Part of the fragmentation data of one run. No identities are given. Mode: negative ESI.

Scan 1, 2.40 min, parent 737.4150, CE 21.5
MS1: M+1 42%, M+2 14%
[
56.8993 <22>
58.0131 <23>
81.9369 <48>
82.9316 <28>
121.9124 <23>
153.0559 <28>
337.8290 <28>
737.4152 <999>
]

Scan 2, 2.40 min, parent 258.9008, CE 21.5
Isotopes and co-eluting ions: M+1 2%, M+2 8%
[
99.9241 <52>
200.8581 <999>
213.9118 <23>
]

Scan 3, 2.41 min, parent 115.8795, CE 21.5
[
99.9243 <999>
115.8773 <52>
]

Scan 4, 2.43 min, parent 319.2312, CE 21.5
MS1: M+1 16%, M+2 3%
[
68.9721 <29>
68.9763 <101>
79.9569 <14>
319.2310 <999>
]

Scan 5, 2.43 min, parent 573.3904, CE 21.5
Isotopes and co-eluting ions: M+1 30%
[
57.0423 <50>
288.2924 <448>
288.3238 <29>
513.3688 <999>
]

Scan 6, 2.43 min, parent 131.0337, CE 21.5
[
85.0644 <80>
86.0135 <70>
87.0437 <222>
99.9243 <999>
100.0910 <56>
113.9249 <973>
119.8629 <58>
131.0336 <141>
]

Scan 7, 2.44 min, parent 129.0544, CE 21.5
[
63.0425 <36>
68.9026 <999>
68.9069 <228>
99.9240 <112>
129.0543 <41>
]

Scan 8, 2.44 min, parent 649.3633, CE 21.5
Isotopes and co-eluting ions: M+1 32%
[
72.9450 <23>
149.9731 <24>
386.3933 <25>
649.3627 <999>
]

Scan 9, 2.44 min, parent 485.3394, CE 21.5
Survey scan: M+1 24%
[
51.9106 <24>
70.9658 <159>
76.9120 <27>
93.8649 <30>
121.9916 <24>
214.0482 <42>
288.2926 <999>
288.3192 <27>
311.7073 <31>
485.3376 <327>
]

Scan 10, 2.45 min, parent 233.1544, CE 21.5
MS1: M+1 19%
[
84.9703 <12>
98.0998 <17>
128.1033 <13>
188.9427 <23>
233.1543 <999>
]

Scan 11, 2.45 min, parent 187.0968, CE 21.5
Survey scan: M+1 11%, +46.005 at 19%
[
70.0168 <433>
74.1056 <34>
90.0243 <46>
97.9297 <102>
98.9376 <183>
99.9243 <116>
113.9247 <366>
115.9197 <60>
121.1338 <38>
125.0957 <418>
142.9277 <109>
187.0967 <999>
]

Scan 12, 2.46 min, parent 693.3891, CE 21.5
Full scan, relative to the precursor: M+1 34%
[
77.0451 <55>
102.9424 <24>
333.8506 <27>
693.3894 <999>
]

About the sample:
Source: Solanum lycopersicum
MS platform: Thermo Q Exactive Plus Orbitrap
Material: roots
Strain: Moneymaker
Method: C30 reversed phase, negative mode
Extract: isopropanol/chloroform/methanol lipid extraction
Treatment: control (no waterlogging)
Title: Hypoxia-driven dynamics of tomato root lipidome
